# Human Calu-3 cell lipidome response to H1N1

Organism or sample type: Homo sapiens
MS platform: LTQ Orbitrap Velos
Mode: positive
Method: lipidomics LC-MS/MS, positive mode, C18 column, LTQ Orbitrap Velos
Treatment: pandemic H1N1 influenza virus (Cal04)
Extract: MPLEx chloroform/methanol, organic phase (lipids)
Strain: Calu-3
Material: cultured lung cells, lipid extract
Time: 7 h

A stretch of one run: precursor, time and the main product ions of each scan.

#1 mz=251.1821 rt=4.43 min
{227.922, 100} {237.917, 30} {241.984, 15} {117.089, 7} {138.991, 7} {153.068, 6} {209.911, 5} {233.033, 4} {144.925, 4} {233.186, 4} {135.115, 3} {95.048, 3} {109.100, 3} {123.115, 2}

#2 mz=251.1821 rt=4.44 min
{233.134, 100} {175.058, 81} {117.024, 71} {193.169, 33} {135.133, 13} {59.084, 10} {223.172, 7} {215.269, 7} {191.008, 6} {189.087, 6} {177.226, 6} {209.124, 6} {195.169, 4} {169.179, 4}

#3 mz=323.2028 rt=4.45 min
{131.068, 100} {113.058, 84} {276.811, 52} {286.807, 37} {98.983, 33} {299.827, 15} {189.109, 15} {253.027, 11} {258.802, 8} {196.929, 7} {233.893, 6} {141.130, 6} {91.936, 5}

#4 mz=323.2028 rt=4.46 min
{247.095, 100} {189.117, 82} {305.192, 63} {131.051, 54} {265.195, 47} {113.065, 26} {207.079, 23} {306.066, 14} {252.090, 13} {211.008, 12} {287.269, 10} {261.196, 10} {258.986, 9} {238.114, 7}

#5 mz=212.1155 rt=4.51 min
{194.154, 100} {142.047, 99} {154.039, 29} {130.155, 20} {166.088, 12} {94.095, 12} {165.067, 11} {193.106, 10} {126.079, 9} {151.119, 6} {119.019, 6} {128.121, 5} {116.021, 3} {96.972, 3}

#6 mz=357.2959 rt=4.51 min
{316.854, 100} {267.964, 35} {115.037, 28} {326.849, 26} {227.922, 14} {287.004, 5} {237.916, 4} {317.857, 4} {298.843, 3} {105.032, 2} {133.048, 2} {268.961, 2} {128.952, 2} {258.798, 2}

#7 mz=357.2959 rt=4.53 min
{245.119, 100} {114.997, 40} {299.205, 33} {132.949, 23} {227.116, 23} {339.263, 15} {113.141, 11} {340.157, 6} {257.063, 4} {244.291, 3} {349.172, 3} {269.211, 2} {285.942, 1} {239.289, 1}

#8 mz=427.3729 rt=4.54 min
{111.043, 100} {129.053, 68} {101.059, 49} {136.060, 8} {269.208, 6} {147.063, 5} {99.116, 3} {132.152, 3} {190.188, 2} {384.373, 2} {102.090, 2} {132.875, 2} {350.390, 2} {340.976, 2}

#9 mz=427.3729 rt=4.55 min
{269.111, 100} {287.109, 25} {128.960, 13} {409.220, 4} {111.027, 3} {410.183, 3} {269.751, 2} {141.095, 2} {369.341, 1} {235.083, 1} {315.162, 1} {298.075, 1} {146.969, 1} {251.194, 1}

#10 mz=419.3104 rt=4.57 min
{275.100, 100} {293.112, 44} {127.068, 38} {148.975, 12} {402.279, 11} {401.313, 11} {274.235, 6} {297.215, 4} {166.978, 3} {334.143, 3} {321.020, 2} {357.225, 2} {388.169, 2} {383.124, 2}

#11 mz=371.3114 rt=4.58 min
{111.043, 100} {129.053, 67} {101.058, 48} {285.005, 17} {268.259, 10} {147.063, 9} {138.991, 8} {195.034, 6} {128.953, 6} {120.980, 4} {355.064, 4} {243.992, 3} {275.038, 3} {256.976, 3}

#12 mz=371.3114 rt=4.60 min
{259.122, 100} {355.166, 31} {241.097, 29} {147.006, 23} {129.043, 22} {353.235, 11} {354.144, 4} {111.018, 4} {313.236, 2} {268.288, 2} {311.082, 1} {336.288, 1} {271.109, 1}

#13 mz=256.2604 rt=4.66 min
{158.987, 100} {238.215, 99} {239.198, 63} {220.163, 17} {224.176, 17} {215.972, 14} {211.210, 11} {200.121, 9} {213.103, 8} {174.068, 7} {196.224, 6} {197.070, 4} {199.144, 4} {228.099, 4}

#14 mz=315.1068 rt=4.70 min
{297.077, 100} {241.139, 33} {269.152, 32} {187.043, 29} {116.926, 28} {298.128, 28} {280.162, 13} {140.164, 10} {253.016, 10} {213.126, 8} {254.964, 7} {190.832, 7} {273.042, 7} {135.084, 7}

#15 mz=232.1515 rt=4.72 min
{170.115, 100} {107.069, 86} {174.126, 64} {214.177, 26} {173.094, 16} {175.109, 13} {161.045, 12} {193.020, 11} {162.049, 10} {190.913, 8} {214.118, 8} {144.061, 8} {205.971, 7} {106.891, 6}

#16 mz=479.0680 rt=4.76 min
{461.546, 100} {460.755, 91} {366.266, 56} {470.287, 48} {421.231, 47} {394.005, 43} {451.952, 40} {381.011, 38} {316.236, 33} {435.343, 32} {416.935, 30} {392.958, 30} {419.036, 26} {394.868, 26}

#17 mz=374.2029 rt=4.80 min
{356.138, 100} {304.102, 57} {286.039, 23} {357.104, 11} {274.072, 3} {357.994, 2}

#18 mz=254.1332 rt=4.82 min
{236.138, 100} {222.056, 59} {237.101, 37} {218.154, 22} {219.094, 21} {153.081, 15} {210.007, 12} {226.210, 12} {212.885, 11} {206.183, 5} {99.987, 5} {128.861, 4} {209.111, 4} {179.016, 4}

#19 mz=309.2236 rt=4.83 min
{117.090, 100} {175.131, 25} {95.085, 11} {180.100, 10} {148.167, 9} {158.053, 8} {98.120, 8} {221.150, 8} {118.922, 8} {296.977, 8}

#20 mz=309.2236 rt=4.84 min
{175.048, 100} {116.995, 67} {291.164, 64} {251.157, 60} {193.176, 34} {233.173, 32} {273.133, 15} {277.147, 9} {249.306, 8} {197.232, 7} {239.006, 7} {113.928, 5} {267.930, 5} {231.053, 5}

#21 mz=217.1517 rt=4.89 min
{217.152, 100} {155.068, 45} {142.121, 40} {173.079, 30} {157.120, 16} {111.043, 12} {114.127, 12} {156.136, 8} {177.006, 8} {168.100, 6} {125.095, 6} {185.126, 5} {199.095, 5} {99.079, 4}

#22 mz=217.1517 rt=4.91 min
{199.146, 100} {176.098, 58} {185.106, 37} {173.057, 36} {155.062, 23} {200.174, 18} {87.031, 14} {158.113, 11} {156.122, 9} {85.109, 9} {157.107, 8} {189.128, 7} {168.217, 7} {103.076, 6}

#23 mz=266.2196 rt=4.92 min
{266.219, 100} {224.976, 16} {249.193, 11} {223.975, 7}

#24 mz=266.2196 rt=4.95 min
{248.188, 100} {249.222, 60} {234.096, 18} {207.165, 13} {207.983, 12} {206.172, 11} {231.271, 11} {221.179, 10} {224.036, 10} {223.095, 10} {225.255, 9} {166.016, 8} {222.250, 8} {164.145, 6}

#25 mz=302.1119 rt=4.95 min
{243.155, 100} {229.921, 49} {135.079, 15} {232.082, 12} {241.234, 11} {96.096, 10} {164.918, 10} {170.828, 9} {117.992, 9} {121.071, 9} {171.138, 8}

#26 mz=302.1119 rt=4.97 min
{285.108, 100} {283.909, 73} {243.234, 61} {257.929, 34} {267.140, 28} {241.238, 24} {189.134, 24} {239.226, 21} {232.043, 17} {230.191, 17} {167.067, 15} {256.166, 15} {225.154, 15} {259.199, 15}

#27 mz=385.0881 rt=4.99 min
{367.170, 100} {255.134, 27} {325.094, 24} {241.150, 16} {368.248, 16} {311.167, 16} {327.258, 12} {129.058, 10} {321.718, 9} {344.084, 9} {250.157, 8} {273.220, 8} {259.203, 7} {293.150, 7}

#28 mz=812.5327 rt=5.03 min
{627.686, 100} {605.700, 72} {207.977, 71} {725.693, 60} {714.715, 46} {628.372, 12} {795.239, 8} {782.022, 8} {768.940, 6} {604.318, 5} {768.251, 5} {765.541, 5} {772.029, 5} {805.704, 5}

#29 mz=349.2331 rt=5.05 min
{233.036, 100} {247.156, 96} {331.127, 92} {148.963, 72} {332.135, 69} {340.789, 26} {305.036, 24} {85.119, 20} {288.996, 20} {314.050, 17} {279.299, 15} {321.084, 12} {265.131, 12} {317.943, 12}

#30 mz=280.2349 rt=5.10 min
{263.216, 100} {206.064, 74} {262.114, 67} {204.991, 31} {220.961, 23} {234.202, 21} {244.237, 21} {245.822, 21} {220.133, 18} {150.089, 14} {167.000, 14} {210.112, 11} {194.071, 11} {254.824, 9}

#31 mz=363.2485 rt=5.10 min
{149.022, 100} {322.848, 42} {307.097, 42} {363.248, 34} {272.165, 20} {271.958, 18} {143.123, 11} {332.842, 10} {173.982, 10} {139.022, 9} {126.848, 8} {90.093, 8} {360.256, 7}

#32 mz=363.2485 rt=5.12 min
{247.163, 100} {99.086, 27} {345.171, 25} {148.999, 20} {265.028, 19} {346.130, 8} {302.976, 6} {305.114, 4} {327.262, 2} {331.231, 2} {328.114, 2} {233.055, 2} {272.315, 2} {213.085, 2}

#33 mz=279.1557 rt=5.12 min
{149.021, 100} {261.216, 32} {255.909, 26} {95.084, 22} {121.099, 18} {261.104, 17} {109.100, 16} {120.964, 15} {261.152, 12} {243.211, 12} {239.177, 11} {215.957, 11} {106.956, 11} {203.181, 10}

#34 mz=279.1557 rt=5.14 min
{205.102, 100} {261.233, 36} {148.985, 18} {166.978, 14} {219.019, 11} {243.197, 5} {262.159, 5} {221.257, 4} {237.864, 4} {191.023, 3} {199.202, 2} {151.179, 2} {237.017, 2} {206.136, 2}

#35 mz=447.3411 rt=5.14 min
{407.784, 100} {358.893, 49} {149.021, 32} {356.895, 21} {417.778, 20} {179.033, 16} {318.849, 13} {261.930, 7} {133.868, 7} {291.007, 7} {299.060, 7} {110.084, 6} {416.459, 6} {95.891, 5}

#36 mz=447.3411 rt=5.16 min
{289.143, 100} {307.092, 73} {141.120, 72} {431.083, 62} {429.061, 53} {389.192, 38} {430.387, 36} {406.000, 17} {362.014, 14} {415.233, 11} {387.876, 10} {149.075, 10} {391.003, 10} {403.228, 9}

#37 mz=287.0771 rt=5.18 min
{176.978, 100} {258.967, 71} {269.197, 67} {255.086, 27} {227.083, 19} {171.146, 15} {160.963, 10} {257.132, 8} {243.260, 8} {145.054, 6} {193.081, 6} {203.158, 6} {270.116, 5} {163.079, 5}

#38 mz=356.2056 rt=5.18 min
{356.205, 100} {250.151, 68} {286.128, 57} {316.854, 20} {267.964, 7} {326.849, 5} {274.128, 4} {127.085, 2} {286.008, 2} {320.230, 2} {100.111, 2} {227.923, 1} {188.081, 1} {227.030, 1}

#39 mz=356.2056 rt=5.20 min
{286.084, 100} {250.112, 55} {339.234, 11} {338.162, 11} {320.236, 6} {298.185, 4} {287.004, 4} {312.073, 3} {227.116, 3} {311.217, 3} {251.090, 2} {274.141, 2} {287.816, 2} {321.142, 2}

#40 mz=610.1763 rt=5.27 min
{355.065, 100} {221.081, 25} {285.006, 24} {281.047, 16} {149.043, 16} {299.057, 16} {400.979, 11} {239.092, 10} {415.032, 9} {418.988, 5} {266.995, 4} {344.972, 4} {167.054, 3} {225.038, 2}

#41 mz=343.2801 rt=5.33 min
{240.289, 100} {243.128, 77} {325.174, 76} {231.161, 67} {326.183, 42} {119.030, 32} {285.260, 24} {282.973, 19} {269.156, 12} {311.156, 11} {255.079, 10} {299.128, 10} {300.101, 9} {297.293, 9}

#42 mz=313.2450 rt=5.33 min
{296.218, 100} {313.245, 78} {226.177, 16} {255.885, 3} {183.099, 3} {208.166, 3} {111.043, 2} {129.053, 2} {271.163, 1}

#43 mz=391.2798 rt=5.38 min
{279.067, 100} {148.944, 87} {113.046, 28} {261.040, 22} {166.961, 20} {71.065, 6} {373.227, 4} {374.147, 2} {277.974, 1}

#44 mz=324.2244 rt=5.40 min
{142.096, 100} {254.147, 72} {186.085, 65} {212.173, 62} {210.157, 53} {113.070, 33} {324.226, 27} {306.250, 12} {193.131, 11} {195.146, 10} {99.079, 8} {130.096, 7} {256.162, 7} {278.810, 4}

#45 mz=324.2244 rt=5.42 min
{254.070, 100} {212.105, 70} {256.143, 19} {306.203, 19} {210.067, 12} {185.974, 5} {142.080, 4} {280.221, 4} {307.144, 4} {212.989, 2} {315.768, 1} {288.216, 1} {276.786, 1} {227.018, 1}

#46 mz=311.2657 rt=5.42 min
{311.265, 100} {229.188, 16} {212.161, 11} {194.151, 3} {294.202, 1} {211.177, 1} {253.887, 1} {294.239, 1} {195.135, 1} {252.203, 1}

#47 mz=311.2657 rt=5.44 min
{293.265, 100} {294.256, 62} {229.175, 44} {279.225, 15} {205.076, 11} {265.164, 9} {251.055, 8} {179.048, 7} {239.139, 6} {233.176, 6} {283.243, 6} {268.190, 5} {275.302, 5} {249.086, 5}

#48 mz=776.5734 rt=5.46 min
{591.555, 100} {759.208, 16} {770.619, 12} {673.392, 6} {754.577, 5} {646.217, 5} {617.685, 4} {520.486, 4} {742.235, 4} {713.133, 3} {704.566, 3} {692.541, 3} {622.052, 3} {477.331, 3}

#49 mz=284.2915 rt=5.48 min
{266.117, 100} {267.075, 89} {252.082, 26} {239.211, 11} {222.927, 11} {240.081, 7} {185.094, 7} {228.241, 6} {242.125, 6} {186.206, 6} {267.842, 6} {253.244, 5} {226.961, 5} {214.251, 5}

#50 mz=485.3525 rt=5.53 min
{485.352, 100} {102.090, 18} {184.167, 10} {302.192, 8} {385.265, 3} {128.105, 1} {424.303, 1} {123.115, 1} {345.239, 1} {162.979, 1}

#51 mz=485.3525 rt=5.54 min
{184.123, 100} {302.224, 89} {385.355, 46} {467.137, 41} {468.321, 23} {424.427, 22} {423.051, 18} {476.484, 15} {453.306, 14} {425.319, 14} {102.130, 13} {441.105, 12} {408.958, 10} {440.418, 10}

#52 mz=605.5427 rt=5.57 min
{605.542, 100} {95.084, 64} {109.100, 53} {97.100, 34} {135.115, 32} {121.099, 30} {265.249, 26} {123.115, 22} {111.116, 21} {149.130, 12} {93.069, 12} {267.265, 10} {107.084, 9} {151.147, 9}

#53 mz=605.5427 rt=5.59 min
{588.265, 100} {587.126, 28} {531.350, 24} {561.952, 17} {265.296, 17} {570.270, 16} {547.075, 16} {596.336, 13} {597.067, 13} {589.279, 13} {542.143, 11} {543.104, 10} {545.810, 10} {135.123, 9}

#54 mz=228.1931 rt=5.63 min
{211.142, 100} {193.116, 71} {175.144, 29} {210.136, 17} {196.160, 7} {211.937, 3} {132.971, 2} {127.142, 2} {129.131, 1} {194.040, 1} {135.035, 1} {111.093, 1} {128.114, 1}

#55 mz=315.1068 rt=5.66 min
{297.118, 100} {298.099, 64} {117.075, 19} {241.164, 16} {270.069, 13} {179.112, 11} {269.058, 10} {283.148, 9} {185.099, 9} {240.148, 8} {227.095, 6} {207.070, 5} {180.979, 5} {256.092, 5}

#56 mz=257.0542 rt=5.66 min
{159.078, 100} {131.084, 23} {257.053, 13} {131.048, 8} {144.055, 3} {117.068, 3} {141.068, 3} {129.068, 1} {169.073, 1} {119.048, 1} {91.053, 1}

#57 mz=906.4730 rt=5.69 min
{743.489, 100} {725.409, 18} {689.475, 10} {707.471, 8} {355.077, 7} {671.466, 6} {888.550, 6} {429.147, 5} {819.505, 3} {267.032, 3} {844.507, 2} {269.091, 2} {653.311, 2} {533.480, 2}

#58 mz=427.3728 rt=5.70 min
{111.043, 100} {101.058, 60} {129.053, 54} {147.063, 5} {136.060, 4} {413.074, 3} {106.890, 2} {96.904, 2} {417.824, 2} {341.831, 2} {105.986, 2} {237.967, 2} {391.653, 2} {174.103, 2}

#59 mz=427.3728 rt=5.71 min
{269.132, 100} {287.234, 27} {128.929, 15} {409.089, 5} {110.967, 3} {410.178, 3} {141.119, 2} {298.024, 2} {366.978, 1} {369.026, 1} {391.232, 1} {418.900, 1}

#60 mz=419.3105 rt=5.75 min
{275.043, 100} {293.067, 74} {127.143, 57} {401.125, 33} {148.988, 19} {402.307, 15} {359.810, 12} {359.070, 8} {361.058, 7} {219.056, 5} {363.297, 5} {384.018, 4} {373.269, 4} {297.204, 4}

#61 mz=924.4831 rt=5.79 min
{906.694, 100} {640.445, 64} {837.756, 56} {767.640, 56} {832.211, 52} {838.754, 51} {905.788, 42} {888.714, 39} {835.411, 37} {889.593, 37} {822.037, 29} {826.740, 28} {737.489, 27} {839.988, 26}

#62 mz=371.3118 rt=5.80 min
{111.043, 100} {129.053, 87} {195.033, 54} {268.260, 49} {101.058, 40} {285.006, 29} {355.064, 24} {147.063, 17} {138.991, 11} {116.966, 9} {361.956, 8} {313.244, 7} {266.995, 5} {133.084, 5}

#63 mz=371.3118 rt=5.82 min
{259.127, 100} {355.059, 46} {313.249, 45} {241.123, 28} {128.954, 26} {146.993, 18} {268.204, 11} {353.163, 8} {354.378, 5} {329.083, 4} {111.080, 2} {334.946, 2} {328.248, 2} {311.070, 1}

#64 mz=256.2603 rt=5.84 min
{238.141, 100} {239.135, 67} {220.277, 24} {224.134, 17} {210.173, 15} {221.245, 13} {214.962, 12} {196.053, 9} {236.017, 8} {159.163, 8} {174.065, 7} {143.119, 6} {211.162, 5} {131.094, 5}

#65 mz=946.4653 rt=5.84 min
{721.383, 100} {884.465, 17} {739.394, 14} {703.368, 14} {643.335, 13} {928.455, 13} {946.465, 12} {765.369, 10} {723.399, 8} {783.384, 7} {705.392, 6} {866.450, 6} {287.106, 5} {345.147, 4}

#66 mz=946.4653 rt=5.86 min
{928.470, 100} {783.473, 76} {721.499, 27} {765.433, 15} {739.488, 12} {884.519, 11} {868.685, 9} {850.560, 8} {929.574, 5} {936.341, 4} {866.564, 4} {861.653, 4} {910.412, 3} {785.416, 3}

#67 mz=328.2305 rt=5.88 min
{318.851, 100} {98.983, 81} {229.920, 48} {278.807, 22} {311.039, 21} {261.239, 20} {258.935, 19} {152.892, 18} {227.926, 18} {307.325, 16} {94.039, 15} {234.159, 15}

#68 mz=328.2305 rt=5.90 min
{311.267, 100} {310.174, 65} {251.085, 64} {253.106, 49} {270.230, 44} {252.036, 41} {292.235, 24} {283.190, 16} {265.122, 15} {267.830, 14} {156.176, 13} {300.260, 12} {296.342, 10} {300.910, 9}

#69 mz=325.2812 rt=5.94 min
{325.281, 100} {244.207, 57} {227.180, 48} {243.204, 47} {226.177, 41} {208.167, 20} {209.170, 20} {266.986, 15} {233.033, 8} {266.002, 7} {224.975, 7} {153.068, 4} {210.154, 4} {309.223, 4}

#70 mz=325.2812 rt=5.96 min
{309.239, 100} {308.134, 58} {244.296, 57} {251.016, 56} {265.876, 23} {267.147, 20} {243.217, 19} {290.231, 14} {183.135, 12} {298.284, 11} {208.166, 9} {206.071, 9} {269.052, 8} {299.087, 8}

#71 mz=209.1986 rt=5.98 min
{191.183, 100} {163.025, 26} {181.166, 23} {135.167, 18} {149.112, 17} {151.110, 9} {165.125, 8} {138.985, 8} {165.994, 8} {167.066, 8} {121.119, 7} {192.198, 5} {192.983, 4} {153.116, 4}

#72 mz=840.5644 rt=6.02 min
{655.597, 100} {208.081, 14} {753.675, 13} {633.721, 8} {742.648, 8} {309.253, 4} {797.454, 4} {780.927, 3} {779.985, 3} {777.960, 3} {657.253, 3} {570.593, 3} {263.084, 3} {756.095, 3}

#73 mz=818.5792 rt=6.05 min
{633.681, 100} {731.526, 26} {800.615, 20} {632.909, 9} {801.471, 9} {803.283, 7} {733.905, 7} {758.705, 7} {800.004, 6} {783.337, 6} {609.482, 5} {773.920, 5} {564.415, 4} {736.190, 4}

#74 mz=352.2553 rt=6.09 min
{282.178, 100} {200.100, 53} {352.258, 17} {250.152, 7} {195.147, 6} {168.074, 5} {116.069, 4} {206.162, 4} {270.177, 3} {230.111, 3} {212.100, 3} {152.105, 2} {188.100, 2} {171.074, 2}

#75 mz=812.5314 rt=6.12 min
{627.561, 100} {207.948, 89} {725.544, 84} {605.573, 77} {714.659, 52} {665.048, 5} {645.650, 5} {413.219, 4} {794.330, 4} {754.663, 3} {207.183, 3} {703.438, 3} {753.811, 3} {540.234, 3}

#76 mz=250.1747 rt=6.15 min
{232.246, 100} {233.172, 86} {175.094, 26} {162.183, 23} {194.134, 21} {150.147, 20} {215.055, 19} {192.108, 19} {223.201, 19} {209.000, 17} {170.126, 12} {152.016, 10} {116.091, 10} {178.009, 10}

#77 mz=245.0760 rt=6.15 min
{245.077, 100} {217.083, 54} {185.057, 44} {158.070, 35} {214.059, 23} {213.051, 10} {217.038, 9} {189.088, 8} {174.065, 7} {128.952, 4} {230.054, 4} {201.089, 3} {111.043, 3} {141.068, 2}

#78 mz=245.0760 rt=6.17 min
{227.123, 100} {213.184, 49} {217.038, 36} {228.166, 34} {171.060, 25} {199.256, 19} {203.150, 18} {175.103, 16} {204.070, 14} {148.984, 10} {185.064, 9} {209.195, 9} {154.103, 9} {127.062, 9}

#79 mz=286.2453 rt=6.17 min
{177.065, 100} {224.963, 4} {161.034, 3} {97.004, 3} {160.974, 3} {124.998, 3} {222.965, 2} {135.019, 1} {179.044, 1} {111.019, 1} {193.120, 1}

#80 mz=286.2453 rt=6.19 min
{269.199, 100} {268.284, 61} {177.128, 29} {225.254, 13} {230.033, 12} {241.193, 12} {226.245, 11} {244.148, 9} {251.127, 8} {245.032, 6} {189.173, 6} {256.266, 5} {257.940, 5} {241.846, 5}

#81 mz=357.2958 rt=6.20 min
{316.854, 100} {115.037, 53} {267.964, 33} {326.849, 25} {227.922, 17} {287.003, 10} {287.132, 7} {105.032, 7} {251.156, 5} {227.043, 4} {357.295, 4} {133.048, 4} {285.009, 3} {268.991, 3}

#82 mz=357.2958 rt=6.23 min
{245.077, 100} {115.014, 36} {339.196, 30} {226.994, 24} {132.950, 22} {113.068, 12} {340.215, 8} {287.214, 4} {296.984, 4} {297.979, 4} {313.016, 3} {321.280, 3} {314.316, 3} {294.107, 2}

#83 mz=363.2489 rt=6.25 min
{149.021, 100} {322.848, 27} {128.952, 14} {222.970, 12} {119.084, 11} {107.047, 9} {141.080, 9} {250.167, 8} {102.998, 8} {92.887, 8} {157.071, 7} {234.893, 7} {128.014, 7}

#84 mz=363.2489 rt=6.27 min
{247.064, 100} {345.264, 21} {265.077, 19} {149.008, 15} {346.145, 8} {363.250, 7} {327.288, 5} {303.125, 4} {209.243, 2} {331.278, 2} {305.317, 2} {318.291, 2} {301.118, 2} {195.210, 1}

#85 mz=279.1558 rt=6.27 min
{149.021, 100} {261.088, 58} {105.032, 51} {233.092, 38} {261.219, 37} {95.084, 34} {146.021, 30} {159.079, 28} {123.115, 27} {109.100, 26} {135.079, 22} {261.179, 22} {135.115, 21} {121.099, 21}

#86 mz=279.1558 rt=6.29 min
{204.964, 100} {261.092, 44} {148.985, 23} {166.986, 17} {233.159, 12} {243.266, 10} {223.072, 9} {145.051, 9} {203.105, 7} {251.116, 5} {219.071, 5} {237.176, 4} {183.105, 4} {173.065, 4}

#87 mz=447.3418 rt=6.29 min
{407.783, 100} {149.022, 85} {318.852, 78} {358.893, 40} {255.054, 31} {273.064, 27} {417.781, 25} {316.850, 21} {276.956, 15} {327.891, 14} {322.154, 13} {130.076, 13} {281.828, 13} {128.954, 13}

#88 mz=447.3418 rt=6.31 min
{289.110, 100} {431.082, 68} {141.091, 65} {429.142, 64} {307.024, 52} {430.140, 34} {85.076, 16} {402.842, 16} {389.184, 15} {99.103, 12} {371.170, 12} {361.983, 11} {387.133, 10} {313.229, 10}

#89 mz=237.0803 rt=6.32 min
{116.967, 100} {195.033, 83} {134.977, 12} {191.083, 5} {219.077, 4} {227.922, 3} {209.093, 3} {152.987, 3} {220.109, 3} {105.032, 2} {193.098, 1} {118.982, 1} {159.013, 1}

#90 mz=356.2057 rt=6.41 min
{286.128, 100} {250.152, 53} {356.205, 32} {152.105, 15} {127.085, 14} {238.152, 7} {204.051, 6} {316.854, 5} {168.074, 5} {206.162, 4} {154.095, 2} {267.964, 2} {320.229, 2} {326.849, 1}

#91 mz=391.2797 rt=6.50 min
{279.083, 100} {148.943, 98} {113.037, 34} {261.038, 29} {166.959, 18} {374.214, 12} {71.105, 6} {373.234, 5} {211.075, 1} {279.985, 1} {259.107, 1}
